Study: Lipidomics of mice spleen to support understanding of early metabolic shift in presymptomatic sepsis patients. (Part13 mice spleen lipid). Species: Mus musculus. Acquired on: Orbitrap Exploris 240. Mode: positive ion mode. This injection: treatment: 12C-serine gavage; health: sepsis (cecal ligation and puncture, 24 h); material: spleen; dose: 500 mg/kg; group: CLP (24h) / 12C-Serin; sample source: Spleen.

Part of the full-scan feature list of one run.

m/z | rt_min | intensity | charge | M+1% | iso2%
834.755 | 15.74 | 4.2e5 | 1 | 60 | -
848.770 | 15.75 | 9.0e5 | 1 | 56 | 16
823.679 | 15.77 | 2.0e6 | 1 | 57 | 16
874.785 | 15.77 | 1.8e6 | 1 | 61 | 20
839.654 | 15.77 | 1.1e6 | 1 | 59 | 23
860.771 | 15.77 | 8.1e5 | 1 | 64 | -
976.832 | 15.78 | 3.5e5 | 1 | 62 | -
865.669 | 15.80 | 2.1e6 | 1 | 62 | 22
920.770 | 15.80 | 1.0e6 | - | - | -
925.726 | 15.80 | 5.2e5 | 1 | 66 | -
942.703 | 15.80 | 2.8e5 | - | - | -
948.793 | 15.80 | 2.5e5 | 1 | 65 | -
900.801 | 15.81 | 3.0e6 | 1 | 58 | 20
886.787 | 15.81 | 1.5e6 | 1 | 56 | 22
637.017 | 15.82 | 4.2e5 | 2 | 78 | -
944.770 | 15.83 | 2.5e5 | 1 | 92 | -
912.802 | 15.84 | 2.2e6 | 1 | 63 | 25
1276.353 | 15.85 | 9.6e5 | 1 | 120 | -
1332.416 | 15.86 | 2.6e5 | 1 | 128 | 110
868.739 | 15.87 | 2.9e5 | 1 | 61 | -
938.818 | 15.90 | 2.7e6 | 1 | 63 | 28
924.801 | 15.90 | 2.3e6 | 1 | 62 | -
937.800 | 15.90 | 2.5e5 | - | - | -
742.675 | 15.91 | 2.2e6 | 1 | 52 | 16
728.659 | 15.92 | 1.6e6 | 1 | 56 | 21
683.601 | 15.92 | 1.3e6 | 1 | 41 | 12
721.553 | 15.92 | 1.2e6 | 1 | 46 | 16
1379.459 | 15.92 | 8.9e5 | 1 | 112 | 75
1378.458 | 15.92 | 6.2e5 | - | - | -
920.770 | 15.93 | 1.4e6 | 1 | 67 | -
925.727 | 15.93 | 6.0e5 | 1 | 57 | -
989.847 | 15.93 | 5.3e5 | 1 | 72 | -
941.700 | 15.93 | 5.2e5 | 1 | 59 | -
976.833 | 15.93 | 5.1e5 | 1 | 65 | -
1002.849 | 15.93 | 3.2e5 | 1 | 75 | -
946.786 | 15.94 | 7.6e5 | 1 | 75 | -
832.739 | 15.94 | 5.0e5 | 1 | 62 | -
495.428 | 15.94 | 4.5e5 | 2 | 58 | -
951.742 | 15.94 | 4.0e5 | 1 | 64 | -
806.723 | 15.94 | 3.3e5 | 1 | 58 | -
967.715 | 15.94 | 3.0e5 | 1 | 66 | -
837.695 | 15.94 | 2.4e5 | 1 | 63 | -
862.777 | 15.97 | 2.7e5 | 2 | 108 | -
858.755 | 15.98 | 6.4e5 | 1 | 57 | -
863.710 | 15.98 | 3.1e5 | 1 | 61 | -
1026.293 | 16.00 | 2.5e6 | - | - | -
884.770 | 16.01 | 4.4e5 | 1 | 56 | -
1350.372 | 16.04 | 7.2e5 | 1 | 133 | -
799.679 | 16.05 | 1.9e6 | 1 | 49 | 15
768.708 | 16.05 | 8.9e5 | 1 | 54 | 22
815.653 | 16.05 | 7.9e5 | 1 | 61 | 24
943.716 | 16.05 | 7.4e5 | 1 | 69 | -
918.703 | 16.05 | 5.6e5 | - | - | -
810.755 | 16.05 | 2.4e5 | 1 | 53 | -
850.785 | 16.06 | 2.7e6 | 1 | 48 | 16
922.786 | 16.06 | 2.5e6 | 1 | 75 | 38
952.832 | 16.06 | 1.1e6 | 1 | 63 | -
927.741 | 16.06 | 1.0e6 | 1 | 77 | 25
978.848 | 16.06 | 9.8e5 | 1 | 62 | 30
836.771 | 16.06 | 8.6e5 | 1 | 64 | 21
938.818 | 16.06 | 6.1e5 | 1 | 65 | -
824.768 | 16.06 | 5.9e5 | 1 | 66 | 20
950.813 | 16.06 | 4.6e5 | 1 | 64 | -
964.834 | 16.06 | 4.6e5 | 1 | 62 | 40
841.668 | 16.07 | 2.7e6 | 1 | 56 | 22
1452.477 | 16.08 | 3.7e5 | - | - | -
1453.479 | 16.10 | 5.7e5 | 1 | 112 | 103
887.783 | 16.10 | 3.2e5 | - | - | -
899.279 | 16.11 | 3.2e5 | - | - | -
1063.302 | 16.12 | 1.8e6 | - | - | -
900.279 | 16.12 | 8.1e5 | 1 | 72 | -
936.688 | 16.12 | 3.5e5 | - | - | -
1250.339 | 16.12 | 2.6e5 | 2 | 92 | -
1251.838 | 16.13 | 3.4e5 | - | - | -
962.703 | 16.14 | 3.6e5 | 1 | 66 | -
935.684 | 16.14 | 2.7e5 | - | - | -
759.566 | 16.14 | 2.6e5 | 3 | 73 | -
202.078 | 16.15 | 3.0e6 | 1 | 12 | -
203.086 | 16.15 | 5.2e5 | - | - | -
762.563 | 16.15 | 2.7e5 | - | - | -
946.716 | 16.15 | 2.5e5 | - | - | -
701.192 | 16.15 | 2.4e5 | - | - | -
971.730 | 16.16 | 2.6e5 | - | - | -
913.797 | 16.17 | 5.2e5 | - | - | -
968.864 | 16.17 | 3.9e5 | 1 | 73 | -
783.727 | 16.17 | 3.6e5 | - | - | -
983.882 | 16.17 | 3.1e5 | - | - | -
739.548 | 16.17 | 2.8e5 | 1 | 57 | -
939.815 | 16.18 | 4.5e5 | - | - | -
922.786 | 16.20 | 1.5e6 | 1 | 66 | -
896.770 | 16.20 | 1.3e6 | 1 | 61 | -
952.832 | 16.20 | 6.6e5 | 1 | 61 | -
948.801 | 16.20 | 6.3e5 | 1 | 72 | -
917.701 | 16.20 | 3.9e5 | 1 | 54 | -
978.848 | 16.21 | 6.0e5 | - | - | -
782.723 | 16.21 | 5.9e5 | - | - | -
927.742 | 16.21 | 5.6e5 | 1 | 74 | -
901.726 | 16.21 | 5.0e5 | 1 | 52 | -
943.715 | 16.21 | 4.6e5 | 1 | 61 | -
838.786 | 16.21 | 3.4e5 | - | - | -
964.833 | 16.21 | 2.5e5 | 1 | 84 | -
1424.391 | 16.22 | 6.2e5 | 1 | 125 | -
1481.455 | 16.22 | 2.4e5 | 1 | 93 | 86
787.678 | 16.22 | 2.4e5 | - | - | -
808.739 | 16.23 | 4.5e5 | 1 | 59 | -
1100.312 | 16.24 | 1.4e6 | 2 | 201 | -
839.710 | 16.25 | 4.5e5 | 1 | 58 | 18
855.684 | 16.25 | 2.8e5 | 1 | 55 | -
936.289 | 16.26 | 3.9e5 | 2 | 129 | -
860.771 | 16.27 | 1.4e6 | 1 | 65 | -
865.726 | 16.27 | 7.7e5 | 1 | 54 | 17
881.700 | 16.27 | 4.6e5 | 1 | 55 | 25
886.786 | 16.29 | 8.1e5 | 1 | 59 | -
891.742 | 16.29 | 3.8e5 | 1 | 65 | 20
907.716 | 16.29 | 2.4e5 | 1 | 65 | 28
943.851 | 16.29 | 2.4e5 | 1 | 46 | -
955.772 | 16.30 | 2.7e5 | 1 | 51 | -
950.816 | 16.31 | 4.8e5 | 1 | 62 | -
929.757 | 16.32 | 6.4e5 | 1 | 74 | 50
945.726 | 16.32 | 4.6e5 | 1 | 66 | -
898.785 | 16.33 | 2.4e6 | 1 | 68 | -
924.801 | 16.33 | 1.5e6 | 1 | 64 | -
903.742 | 16.33 | 1.2e6 | 1 | 56 | -
955.851 | 16.33 | 7.5e5 | - | - | -
919.717 | 16.33 | 6.5e5 | 1 | 65 | -
980.864 | 16.33 | 5.7e5 | 1 | 63 | -
940.833 | 16.33 | 4.8e5 | 1 | 60 | -
878.730 | 16.33 | 3.4e5 | - | - | -
893.701 | 16.33 | 3.3e5 | 1 | 66 | -
966.849 | 16.34 | 2.8e5 | - | - | -
1137.822 | 16.36 | 2.4e6 | 2 | 151 | -
884.855 | 16.36 | 1.2e6 | - | - | -
1137.321 | 16.36 | 1.0e6 | - | - | -
833.747 | 16.36 | 8.0e5 | - | - | -
899.876 | 16.36 | 5.1e5 | 1 | 57 | -
913.895 | 16.36 | 4.4e5 | 1 | 51 | -
902.744 | 16.36 | 3.9e5 | - | - | -
570.547 | 16.36 | 2.6e5 | - | - | -
843.684 | 16.37 | 1.7e6 | 1 | 55 | 19
856.819 | 16.37 | 9.8e5 | - | - | -
855.813 | 16.37 | 8.1e5 | - | - | -
870.835 | 16.37 | 6.9e5 | - | - | -
801.694 | 16.37 | 6.0e5 | 1 | 42 | -
973.296 | 16.37 | 4.3e5 | - | - | -
810.601 | 16.37 | 3.3e5 | - | - | -
556.442 | 16.37 | 3.0e5 | - | - | -
796.739 | 16.39 | 2.0e6 | 1 | 56 | 21
973.798 | 16.39 | 9.0e5 | 2 | 124 | -
1498.414 | 16.39 | 2.7e5 | 1 | 110 | -
700.596 | 16.41 | 4.8e5 | - | - | -
938.702 | 16.41 | 3.8e5 | 1 | 73 | -
804.490 | 16.41 | 2.8e5 | 1 | 54 | -
779.243 | 16.41 | 2.6e5 | - | - | -
432.280 | 16.41 | 2.5e5 | - | - | -
889.801 | 16.42 | 6.0e5 | - | - | -
575.504 | 16.42 | 3.6e5 | - | - | -
789.578 | 16.42 | 3.0e5 | - | - | -
227.449 | 16.42 | 2.5e5 | - | - | -
203.086 | 16.43 | 6.8e5 | - | - | -
915.814 | 16.43 | 6.5e5 | - | - | -
964.716 | 16.43 | 5.0e5 | 1 | 49 | -
888.802 | 16.43 | 4.5e5 | - | - | -
937.699 | 16.43 | 3.4e5 | - | - | -
723.535 | 16.43 | 2.8e5 | - | - | -
926.817 | 16.44 | 2.3e6 | 1 | 72 | -
947.732 | 16.44 | 5.0e5 | 1 | 61 | -
941.827 | 16.44 | 3.4e5 | - | - | -
970.878 | 16.44 | 3.1e5 | - | - | -
614.484 | 16.44 | 2.5e5 | - | - | -
426.342 | 16.44 | 2.4e5 | - | - | -
954.841 | 16.45 | 3.2e5 | - | - | -
969.866 | 16.45 | 2.7e5 | - | - | -
1174.331 | 16.46 | 6.8e5 | 2 | 198 | -
982.880 | 16.46 | 6.6e5 | 1 | 53 | -
968.864 | 16.46 | 2.5e5 | - | - | -
931.774 | 16.47 | 4.0e5 | - | - | -
705.583 | 16.52 | 2.5e5 | 1 | 49 | -
836.770 | 16.53 | 6.6e5 | 1 | 57 | -
810.755 | 16.53 | 6.6e5 | 1 | 59 | -
815.710 | 16.53 | 3.4e5 | 1 | 58 | -
862.786 | 16.54 | 9.2e5 | 1 | 59 | -
867.742 | 16.54 | 4.8e5 | 1 | 60 | 18
841.726 | 16.54 | 3.2e5 | 1 | 62 | 19
919.852 | 16.54 | 3.1e5 | - | - | -
867.821 | 16.54 | 2.5e5 | 1 | 28 | -
1211.840 | 16.56 | 9.6e5 | 2 | 164 | -
888.802 | 16.56 | 7.3e5 | 1 | 60 | -
1211.340 | 16.56 | 4.0e5 | - | - | -
893.757 | 16.56 | 3.7e5 | 1 | 59 | 20
1248.849 | 16.66 | 9.7e5 | 2 | 124 | -
871.715 | 16.67 | 2.6e6 | 1 | 59 | 27
1248.351 | 16.67 | 3.1e5 | - | - | -
864.800 | 16.67 | 2.8e5 | - | - | -
824.770 | 16.69 | 2.5e6 | 1 | 55 | 16
930.847 | 16.69 | 1.7e6 | 1 | 59 | -
880.831 | 16.69 | 1.6e6 | 1 | 44 | 16
202.078 | 16.69 | 1.3e6 | - | - | -
866.818 | 16.69 | 5.8e5 | 1 | 44 | -
917.828 | 16.69 | 5.4e5 | - | - | -
845.701 | 16.69 | 3.6e5 | 1 | 63 | -
